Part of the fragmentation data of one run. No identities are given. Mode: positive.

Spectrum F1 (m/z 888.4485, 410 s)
155.0802,8% 229.1549,56% 230.1560,6% 245.1226,4% 286.1761,18%
337.2300,5% 344.1793,7% 359.1595,28% 360.1685,5% 365.2132,6%
383.2283,100% 384.2307,21% 506.2264,7%

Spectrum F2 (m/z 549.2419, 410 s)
101.0712,6% 109.0412,6% 127.0468,5% 132.1024,5% 167.0793,10%
181.0965,6% 183.1505,11% 198.0867,8% 201.1251,5% 207.0830,5%
213.0873,14% 216.0923,7% 225.0861,32% 227.0714,8% 227.1016,5%
229.1543,100% 230.1563,12% 235.1172,6% 240.0948,10% 241.0811,25%
244.0932,20% 245.0948,6% 264.1373,5% 276.1310,5% 351.1293,5%
355.1249,21% 356.1063,9% 369.1406,13% 372.1559,7% 373.1387,5%
403.1613,5% 466.1521,6% 467.1573,5% 483.1763,5% 484.1753,9%
501.2035,13%

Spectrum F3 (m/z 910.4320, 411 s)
142.0880,2% 169.1308,2% 199.1399,2% 212.1032,2% 215.1326,3%
217.1253,2% 229.1523,4% 231.1009,2% 244.1276,4% 245.1131,2%
246.1178,2% 262.1434,2% 267.1073,2% 284.1302,2% 307.1050,2%
313.1649,2% 314.1722,2% 329.1833,2% 340.1689,2% 344.1852,3%
383.2406,3% 384.2224,3% 405.2141,4% 428.1636,2% 440.2547,2%
473.1884,2% 564.2520,2% 579.1960,2% 590.9293,2% 649.3141,3%
680.2694,2% 760.3409,2% 797.3397,8% 798.3422,4% 895.3873,2%
910.4298,100%

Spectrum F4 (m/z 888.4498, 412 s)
155.0814,10% 227.1031,8% 229.1550,65% 230.1091,6% 230.1563,7%
244.1265,4% 245.1111,5% 262.1074,5% 267.1383,7% 274.0896,5%
286.1769,16% 331.1667,5% 337.2179,4% 344.1774,16% 359.1628,31%
360.1644,5% 360.1888,7% 383.2278,100% 384.2321,23% 789.3290,7%

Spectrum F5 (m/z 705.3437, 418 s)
140.0684,6% 159.0901,5% 183.1497,5% 184.1596,5% 202.0974,5%
211.1467,5% 229.1543,12% 230.1164,8% 240.1034,4% 241.0815,5%
244.1217,9% 245.1163,5% 247.1106,6% 248.1335,5% 349.2251,5%
350.1978,9% 360.1966,4% 375.2329,8% 378.2130,6% 379.1380,6%
447.2154,7% 448.2412,7% 464.2442,19% 465.2599,6% 476.1994,4%
572.2870,4% 590.3062,5% 591.3033,19% 592.3002,5% 616.3325,27%
617.3338,6% 643.3256,4% 688.3129,47% 689.3247,18% 690.3003,5%
705.3414,100%

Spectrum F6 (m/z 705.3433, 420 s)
130.0477,8% 147.0798,11% 171.0802,6% 183.1560,8% 195.0736,8%
213.1559,7% 215.1383,13% 222.1229,8% 228.1376,8% 229.0999,10%
229.1565,18% 237.1245,7% 242.1569,6% 244.1006,12% 244.1262,6%
245.1082,8% 260.0991,7% 271.2475,6% 321.1431,6% 350.2044,6%
363.1892,6% 375.2318,17% 398.2123,7% 409.1701,6% 418.2463,7%
448.2476,6% 464.2511,19% 490.2472,6% 590.3123,6% 591.2972,30%
592.2941,6% 616.3309,25% 617.3172,7% 688.3109,52% 689.3099,18%
705.3419,100%

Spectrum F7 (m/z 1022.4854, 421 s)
169.1300,22% 175.1294,8% 211.1452,9% 217.0752,8% 229.1559,22%
230.1201,15% 245.1136,35% 246.1120,9% 256.1371,10% 284.1224,17%
296.1975,9% 338.1371,10% 341.1778,9% 344.1830,14% 369.2169,8%
383.1870,20% 397.2072,11% 428.1605,8% 453.1932,9% 468.2717,17%
469.2266,9% 496.2735,42% 497.2872,16% 504.2463,9% 567.3518,10%
574.3192,8% 583.3312,11% 595.3396,36% 596.3487,9% 725.3920,10%
795.2850,9% 825.4374,10% 827.4354,32% 924.4965,27% 925.5069,31%
1022.4827,100%

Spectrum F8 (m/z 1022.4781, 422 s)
155.0787,8% 186.1254,8% 187.0675,9% 201.1232,8% 212.1008,7%
215.1371,8% 229.1553,13% 244.1332,20% 245.1098,18% 256.1708,7%
284.1260,11% 369.2146,7% 383.1948,21% 384.2013,8% 397.1978,20%
429.2341,12% 468.2712,11% 469.2806,11% 496.2788,67% 497.2756,20%
527.2189,10% 542.3304,8% 556.1985,7% 567.3501,13% 583.3309,10%
587.2248,8% 595.3409,41% 596.3484,13% 640.3051,7% 724.3936,11%
827.4195,9% 923.3867,12% 924.5129,23% 925.5099,22% 926.5083,8%
1022.4809,100%

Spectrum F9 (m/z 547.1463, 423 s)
101.0719,12% 127.0524,9% 129.0646,7% 130.0481,11% 133.0601,7%
167.0814,10% 183.1473,14% 195.0778,22% 198.0867,18% 208.1087,9%
209.0956,8% 213.0852,22% 216.0976,6% 223.0701,10% 224.0717,7%
225.0875,24% 226.0861,9% 226.1238,7% 227.0647,17% 229.1538,100%
230.1556,20% 240.0956,19% 241.0798,35% 244.0936,47% 258.1073,14%
292.0927,14% 341.1462,7% 352.1200,7% 355.1248,25% 356.1115,8%
369.1457,21% 373.1282,7% 390.1618,9% 438.1564,8% 466.1622,7%
501.1888,8%

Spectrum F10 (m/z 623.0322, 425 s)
269.9362,4% 287.9454,5% 289.9417,6% 291.9398,5% 331.9530,12%
351.9595,9% 353.9543,6% 393.9703,22% 395.9664,4% 413.9763,14%
415.9722,13% 455.9855,21% 457.9796,7% 475.9941,23% 477.9889,35%
478.9865,4% 540.0049,100% 541.0076,10% 558.0178,29% 559.0167,4%
623.0315,93%

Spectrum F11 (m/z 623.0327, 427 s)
269.9382,4% 289.9444,6% 331.9532,12% 351.9592,7% 353.9554,4%
393.9705,22% 413.9749,14% 415.9731,13% 455.9881,18% 457.9814,5%
475.9929,21% 477.9887,33% 478.9880,4% 540.0056,100% 541.0090,12%
558.0157,34% 623.0311,95%

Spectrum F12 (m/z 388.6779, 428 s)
108.0801,5% 116.0795,5% 121.0731,5% 136.0755,40% 137.0770,5%
145.1016,4% 153.1086,5% 159.0766,14% 181.1092,4% 185.0951,11%
187.0686,7% 188.0691,4% 188.1418,6% 194.1176,8% 197.1266,83%
198.1250,5% 200.0767,5% 203.1020,100% 204.1128,10% 209.1282,9%
213.0763,5% 225.1246,14% 226.1196,4% 228.1193,4% 229.1163,10%
243.1322,5% 257.1223,4% 272.1601,8% 277.1390,8% 279.1308,6%
294.1452,7% 315.1630,5% 340.1448,9% 383.1971,5%

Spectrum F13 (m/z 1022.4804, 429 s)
169.1359,10% 201.1210,9% 229.1497,6% 245.1093,12% 284.1292,12%
312.1573,6% 331.1560,5% 336.1427,5% 355.1964,6% 369.2134,9%
383.1889,20% 384.1978,6% 397.2107,22% 398.2051,6% 451.2617,5%
468.2745,15% 469.2918,5% 496.2763,53% 497.2771,18% 498.2856,5%
583.3192,6% 595.3431,21% 596.3542,10% 724.3821,14% 725.3987,6%
728.3696,7% 793.4082,7% 798.3136,7% 825.4320,8% 826.4427,7%
827.4299,6% 924.5030,36% 925.5046,29% 926.5096,7% 1019.4042,5%
1022.4801,100%

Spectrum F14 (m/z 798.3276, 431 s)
215.1348,2% 229.1504,2% 230.1125,3% 244.1290,3% 290.1468,2%
362.1382,3% 372.1553,7% 373.1558,3% 441.1877,2% 459.1844,53%
460.1893,19% 485.1737,2% 528.2075,6% 556.2063,3% 574.2136,12%
575.2064,4% 596.2286,2% 711.2935,7% 780.3314,4% 798.3320,100%

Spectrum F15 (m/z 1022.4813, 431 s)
116.0675,5% 170.1376,6% 199.0645,5% 201.1265,6% 244.1276,5%
245.1197,12% 284.1218,19% 324.1852,6% 355.1980,5% 369.2186,5%
383.1883,19% 397.2084,21% 411.1982,8% 468.2956,5% 496.2757,36%
497.2780,11% 531.1996,5% 567.3466,5% 583.3249,5% 595.3472,29%
596.3445,19% 625.3223,6% 640.2941,5% 724.3853,8% 725.3998,9%
793.4003,6% 794.4195,6% 798.3231,5% 825.4250,7% 825.4689,7%
827.4180,6% 906.4893,7% 924.5089,39% 925.5068,22% 926.5125,8%
1022.4776,100%

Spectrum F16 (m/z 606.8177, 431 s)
101.0699,7% 136.0744,52% 137.0798,8% 138.0820,7% 161.0919,7%
173.0978,6% 183.1465,17% 195.0712,7% 213.0866,10% 217.1323,9%
229.0943,8% 229.1171,7% 229.1525,17% 230.1128,100% 231.1149,16%
240.1815,6% 244.1257,21% 245.1292,32% 246.1099,7% 247.1332,11%
256.1308,11% 266.1011,7% 337.2223,35% 338.2105,7% 340.0174,6%
348.1914,8% 349.1449,7% 365.2191,13% 366.2227,19% 399.2135,10%
400.2208,9% 429.0688,6% 472.2491,10% 517.1877,6% 566.7200,7%
594.3336,8%

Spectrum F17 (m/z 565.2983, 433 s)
155.0797,8% 169.1004,5% 186.1237,20% 187.1082,6% 193.0965,57%
194.1030,9% 198.1205,5% 201.1237,12% 203.1042,6% 213.0887,9%
214.1184,11% 221.0912,25% 226.1187,22% 230.1123,100% 231.1174,8%
243.1382,9% 244.1280,10% 245.1139,7% 257.1462,5% 266.1510,6%
284.1247,16% 308.1893,9% 318.1452,9% 330.1560,7% 339.2019,23%
344.1785,6% 360.1993,5% 369.2155,8% 379.1904,7% 397.1981,8%
413.2338,6% 446.2022,9% 447.2014,7% 468.2501,15% 496.2843,5%
559.2783,7%

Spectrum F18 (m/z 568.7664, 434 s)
129.0963,8% 141.0993,10% 155.0791,10% 185.1617,8% 186.1230,100%
187.1258,11% 189.0840,9% 193.0995,22% 194.1029,7% 201.1224,27%
202.1272,7% 214.1207,18% 223.1036,9% 226.1161,23% 227.1019,8%
227.1249,8% 229.1559,12% 230.1115,58% 231.1116,9% 244.1298,25%
247.0668,7% 267.1474,7% 284.1224,55% 285.1299,12% 312.1573,31%
345.0472,9% 369.2108,14% 370.2111,9% 373.1733,9% 397.2144,28%
398.2154,13% 411.2701,8% 428.1459,11% 468.2372,8% 496.2761,18%
566.2910,8%

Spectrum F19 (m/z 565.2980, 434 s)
120.0812,15% 132.1044,20% 133.0594,10% 155.0841,12% 169.0962,12%
185.0952,8% 186.1208,49% 187.0685,12% 193.0952,71% 201.1233,19%
211.1066,8% 213.0855,16% 217.0800,16% 221.0917,30% 226.1189,41%
227.1237,11% 229.1160,10% 229.1562,16% 230.1143,100% 231.1032,16%
243.1407,9% 244.1281,15% 265.1376,14% 284.1231,43% 285.1390,9%
292.1272,8% 312.1521,9% 330.1657,9% 337.1856,8% 342.1803,8%
383.1543,8% 397.2044,8% 429.2319,8% 446.2085,13% 468.2534,21%
559.2962,8%

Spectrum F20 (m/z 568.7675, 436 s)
120.0792,22% 127.0885,25% 141.1040,10% 147.0782,9% 155.0823,22%
169.0997,13% 186.1237,67% 187.1297,21% 193.0972,23% 197.1292,9%
199.0699,12% 201.1222,24% 214.1170,21% 215.1399,17% 221.0913,16%
229.1574,12% 230.1161,28% 244.1269,21% 245.1156,13% 247.0701,21%
256.1331,13% 265.1365,19% 266.1472,19% 272.1597,9% 284.1232,100%
312.1523,49% 330.1672,20% 339.1976,9% 369.2159,28% 397.2087,51%
429.2360,9% 468.2527,12% 468.2832,13% 496.2689,13% 566.2300,13%
567.2118,9%

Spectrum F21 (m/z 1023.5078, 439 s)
197.1231,5% 201.1152,4% 229.1528,5% 245.1094,5% 274.0873,3%
284.1264,6% 342.2035,5% 383.1913,11% 383.2391,3% 397.2078,10%
399.2263,4% 429.2294,3% 440.2448,3% 468.2782,10% 496.2729,19%
497.2849,5% 567.3592,6% 583.3101,3% 595.3419,19% 597.3467,4%
601.3538,3% 638.3664,3% 682.3983,3% 696.3973,4% 724.3804,5%
794.4076,3% 825.4299,7% 827.4394,3% 906.4803,4% 910.4244,3%
923.3959,3% 924.4968,21% 925.5134,7% 926.5007,3% 927.5218,3%
1023.5128,100%

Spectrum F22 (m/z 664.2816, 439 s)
136.0740,53% 203.1016,100% 204.1057,16% 215.1386,4% 229.1543,6%
244.1301,7% 299.1292,6% 622.0293,5%

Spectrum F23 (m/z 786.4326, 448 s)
148.0773,6% 179.0798,6% 185.0939,6% 187.0719,6% 211.1422,9%
215.1441,6% 229.1530,19% 230.1142,7% 231.1223,6% 244.1286,26%
245.1273,18% 246.0695,7% 272.1234,6% 277.1263,8% 282.1588,6%
311.1430,6% 326.2086,11% 332.1541,8% 346.1328,11% 353.1773,7%
368.1808,6% 384.1907,8% 397.1299,6% 409.2262,7% 411.1423,7%
415.2086,9% 445.2133,6% 459.1945,6% 473.1587,6% 492.2108,8%
495.1785,9% 502.2195,7% 658.3807,15% 783.2956,11% 784.3216,12%
786.4370,100%

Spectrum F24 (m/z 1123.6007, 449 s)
175.1091,9% 227.0969,17% 244.1341,11% 247.1323,21% 295.1642,80%
296.1740,14% 314.1877,18% 342.1832,8% 344.1801,94% 345.1817,10%
392.2176,82% 393.2182,17% 395.1129,8% 428.2701,8% 454.2387,15%
455.2399,13% 455.2682,18% 472.2367,39% 486.2701,8% 487.2751,10%
511.2885,34% 512.3014,25% 539.2889,100% 540.2867,31% 541.2885,14%
583.3275,66% 584.3280,19% 585.3206,22% 624.3740,18% 652.3720,79%
653.3730,35% 654.3603,9% 669.3993,10% 780.4303,41% 781.4347,24%
809.4359,8%

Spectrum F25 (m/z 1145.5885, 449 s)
198.0311,4% 203.1040,7% 213.1289,6% 229.1497,5% 235.1161,5%
259.0929,4% 292.1321,4% 322.1115,4% 344.1795,6% 349.1163,4%
366.1844,4% 399.0960,4% 446.1169,4% 449.1519,4% 455.2649,4%
476.2166,5% 523.2120,4% 580.2807,5% 584.3241,5% 660.3034,6%
689.3391,4% 689.3909,4% 716.2441,4% 761.2782,4% 781.4388,4%
853.4623,5% 1101.5808,4% 1142.5194,5% 1145.5884,100%

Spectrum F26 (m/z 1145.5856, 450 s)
226.1204,4% 227.1056,4% 233.1147,3% 244.1207,3% 245.1131,3%
261.1381,5% 269.0695,3% 296.1907,4% 314.1895,3% 331.1684,3%
344.1735,4% 386.1879,3% 392.2255,4% 423.2200,3% 456.2742,5%
473.2436,3% 543.3057,3% 583.3163,8% 586.2454,3% 652.3630,5%
663.2532,3% 744.3846,3% 763.4146,4% 781.4474,3% 798.3280,3%
841.2923,3% 913.3228,3% 1063.4178,3% 1145.5829,100%

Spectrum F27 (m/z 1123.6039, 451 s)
227.1022,19% 242.1509,8% 295.1655,60% 296.1655,11% 342.1814,19%
344.1794,90% 345.1845,20% 392.2156,59% 393.2206,11% 394.2208,6%
454.2293,23% 455.2111,8% 455.2677,18% 472.2409,36% 472.3016,6%
473.2438,9% 486.2691,13% 511.2876,30% 512.2925,12% 536.2527,6%
539.2830,100% 540.2875,35% 541.2887,8% 568.2892,6% 583.3220,50%
584.3242,29% 585.3256,15% 624.3760,12% 652.3726,82% 653.3718,27%
654.3729,6% 655.3815,7% 669.3930,12% 780.4278,27% 781.4342,15%
926.4964,7%

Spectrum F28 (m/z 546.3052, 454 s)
107.0835,14% 116.0693,5% 119.0844,100% 120.0874,11% 129.0612,4%
132.1030,12% 135.0809,46% 147.0715,6% 281.1367,5%

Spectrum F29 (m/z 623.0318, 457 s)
269.9384,5% 289.9456,5% 291.9399,4% 331.9536,12% 333.9497,4%
351.9599,9% 353.9565,5% 373.9649,4% 393.9707,23% 395.9713,4%
413.9771,15% 415.9722,12% 455.9869,19% 457.9830,6% 475.9937,22%
477.9890,41% 478.9894,4% 540.0054,100% 541.0074,12% 558.0159,34%
559.0172,4% 623.0308,93%

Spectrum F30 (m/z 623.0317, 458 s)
287.9465,5% 289.9431,7% 290.9273,5% 291.9373,4% 331.9548,11%
333.9507,5% 351.9616,10% 353.9553,5% 393.9704,24% 413.9779,14%
415.9741,11% 455.9873,18% 457.9832,7% 475.9927,27% 477.9892,43%
478.9888,5% 540.0063,100% 541.0081,13% 558.0163,31% 559.0215,4%
623.0311,91%

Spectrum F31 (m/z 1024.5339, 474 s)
148.0559,7% 181.0971,8% 230.1130,8% 231.1224,8% 245.1143,46%
246.1193,8% 295.1637,56% 296.1713,11% 314.1880,28% 342.1761,20%
355.1599,8% 356.1426,12% 358.2177,8% 360.1972,7% 373.1743,25%
392.2136,100% 393.2193,29% 455.2683,13% 456.2675,9% 486.2672,12%
496.2641,9% 511.2908,25% 512.2983,10% 513.2885,6% 527.2502,6%
539.2855,67% 540.2895,27% 541.2975,16% 583.3279,39% 584.3322,14%
652.3632,34% 653.3779,25% 675.2604,6% 781.4362,7% 827.4169,8%
1022.4655,10%

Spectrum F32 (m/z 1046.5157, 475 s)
222.0717,4% 226.1189,4% 228.1549,4% 245.1122,5% 247.1386,3%
309.1216,3% 365.1284,3% 389.1204,3% 395.2023,4% 403.1495,5%
425.1227,4% 426.2267,4% 428.1013,3% 464.1829,4% 470.1836,3%
502.2116,3% 546.2514,3% 549.4874,4% 626.2527,3% 634.2103,4%
690.2577,3% 849.4196,3% 1043.4977,3% 1044.4178,5% 1046.5142,100%

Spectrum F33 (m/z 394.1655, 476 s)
103.0417,9% 103.0564,19% 107.0468,12% 155.0734,47% 156.0810,38%
167.0715,15% 168.0803,25% 169.0627,15% 174.1143,10% 180.0792,22%
181.0908,25% 182.0973,15% 183.0743,10% 185.0816,31% 186.0903,16%
197.0852,13% 198.0923,14% 210.0911,23% 246.1277,14% 256.1265,10%
258.1287,43% 259.1279,16% 261.1473,9% 270.1274,23% 284.1410,13%
288.1385,34% 292.1295,15% 304.1318,100% 305.1396,9% 312.1299,9%
316.1315,26% 330.1504,26% 332.1253,13% 334.1448,58% 348.1656,14%
358.1398,10%

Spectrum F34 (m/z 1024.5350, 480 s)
148.0579,9% 155.0649,8% 181.1001,5% 209.0920,5% 226.1180,6%
245.1135,58% 246.1152,19% 295.1643,91% 296.1650,32% 342.1822,20%
355.1654,13% 356.1440,14% 373.1732,15% 392.2182,82% 393.2220,31%
394.2229,6% 395.1256,5% 427.2644,7% 455.2660,20% 472.2877,9%
486.2605,6% 511.2902,45% 512.2966,10% 513.2892,6% 539.2856,100%
540.2884,40% 541.2969,10% 583.3250,54% 584.3193,11% 624.3696,14%
652.3660,54% 653.3698,23% 654.3787,13% 780.4333,26% 781.4275,7%
827.4349,8%

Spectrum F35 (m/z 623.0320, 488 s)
269.9382,5% 287.9464,4% 289.9405,7% 329.9601,4% 331.9531,11%
349.9647,4% 351.9601,7% 373.9653,5% 393.9696,22% 413.9764,14%
415.9720,14% 455.9874,23% 457.9837,6% 475.9928,25% 477.9892,41%
478.9890,5% 540.0063,100% 541.0079,15% 558.0162,31% 559.0226,5%
623.0312,96%

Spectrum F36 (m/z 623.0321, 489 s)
269.9380,5% 289.9426,9% 329.9569,5% 331.9531,10% 333.9493,5%
351.9612,7% 373.9624,5% 393.9700,22% 395.9677,5% 413.9767,15%
415.9720,13% 455.9867,19% 457.9823,6% 475.9932,22% 477.9885,39%
540.0054,100% 541.0100,10% 558.0156,32% 559.0177,5% 623.0314,91%

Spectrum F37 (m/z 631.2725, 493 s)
103.1217,5% 120.0827,10% 132.1005,4% 139.0845,5% 147.0722,12%
148.9253,5% 151.8538,6% 159.0958,6% 174.9707,5% 183.0911,8%
184.0735,42% 188.0687,5% 195.0744,5% 202.1195,5% 210.1280,4%
214.1460,5% 215.1377,5% 223.0697,4% 229.0975,100% 229.1503,6%
230.1013,23% 240.1085,12% 241.0818,6% 241.1351,5% 244.1290,7%
258.1088,25% 259.1059,4% 276.1156,10% 283.1452,9% 283.1895,4%
285.1584,6% 290.1810,5% 328.1638,5% 485.2126,10% 529.1942,5%
628.2573,8%

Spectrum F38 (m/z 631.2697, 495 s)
130.0559,9% 147.0789,6% 149.0997,5% 156.0767,4% 181.0934,5%
184.0746,27% 188.0688,9% 197.1231,5% 211.1405,6% 215.1355,4%
229.0959,100% 229.1545,6% 230.1046,13% 239.1015,4% 241.0799,17%
244.0535,4% 244.1298,6% 245.1232,6% 255.1426,10% 256.1516,6%
258.1065,8% 267.1487,4% 268.0995,4% 276.1216,7% 297.1829,5%
305.1471,4% 342.1065,4% 354.1696,5% 367.1640,6% 375.1939,6%
400.1483,5% 456.2024,5%

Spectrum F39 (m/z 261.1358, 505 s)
96.0413,6% 102.0935,7% 118.0633,10% 119.0462,6% 119.0803,7%
124.0377,7% 127.0573,7% 136.0734,16% 142.0620,13% 143.0614,9%
145.0840,11% 147.1194,8% 161.0858,7% 167.0706,40% 167.9174,5%
169.0625,6% 169.0817,9% 170.0598,100% 171.0656,9% 174.0705,6%
174.1143,9% 175.0486,6% 180.1063,8% 183.0940,19% 184.0987,64%
185.1005,11% 186.0387,6% 188.0690,53% 196.1312,7% 198.9151,5%
216.0326,6% 216.1003,6% 232.0977,7% 235.0684,5% 258.1120,5%
261.1355,19%

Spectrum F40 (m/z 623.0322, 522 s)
289.9438,6% 291.9378,4% 331.9519,10% 333.9493,5% 351.9608,10%
353.9547,5% 393.9695,21% 413.9756,15% 415.9704,15% 455.9861,17%
457.9811,5% 475.9919,20% 477.9887,34% 478.9874,5% 540.0057,95%
541.0070,11% 558.0153,31% 623.0314,100%

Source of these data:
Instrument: maXis
Extract: methanol-water (4:1)
Run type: medium control
Medium: BHI broth, anaerobic
Time: day 8
Data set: C.acnes and S.aureus BHI coculture
Keywords: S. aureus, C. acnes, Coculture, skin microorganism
